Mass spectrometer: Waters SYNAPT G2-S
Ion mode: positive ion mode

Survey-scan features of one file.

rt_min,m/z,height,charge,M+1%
21.85,740.4606,4.0e2,-,-
21.85,373.2161,3.8e2,-,-
21.93,325.1871,4.7e2,-,-
21.93,638.6061,3.9e2,-,-
21.99,824.7641,6.4e2,-,-
21.99,281.0998,4.8e2,-,-
21.99,459.3063,4.6e2,-,-
21.99,389.2494,3.7e2,-,-
22.05,811.5912,5.6e2,-,-
22.05,591.3818,5.6e2,-,-
22.05,749.5194,5.5e2,-,-
22.05,542.2630,5.3e2,-,-
22.05,816.6298,4.0e2,-,-
22.13,731.1443,6.2e2,-,-
22.13,356.6832,5.5e2,-,-
22.13,238.1793,5.0e2,-,-
22.13,340.3927,4.7e2,-,-
22.13,775.6058,4.3e2,-,-
22.13,103.0752,4.2e2,-,-
22.13,751.5581,4.0e2,-,-
22.19,753.4745,6.7e2,-,-
22.19,759.5679,6.2e2,-,-
22.19,459.2790,6.0e2,-,-
22.19,357.2398,5.5e2,-,-
22.19,144.9275,5.1e2,-,-
22.27,709.4422,7.0e2,-,-
22.27,437.2357,6.7e2,-,-
22.27,517.3482,6.0e2,-,-
22.27,110.0710,5.0e2,-,-
22.27,706.4955,4.9e2,-,-
22.27,244.7871,4.8e2,-,-
22.33,846.7094,6.9e2,-,-
22.33,703.4193,6.1e2,-,-
22.33,324.9858,4.4e2,-,-
22.33,516.5406,4.3e2,-,-
22.41,365.2769,5.8e2,-,-
22.41,567.3272,5.1e2,-,-
22.41,737.4794,5.1e2,-,-
22.41,103.9556,3.8e2,-,-
22.47,745.5395,6.3e2,-,-
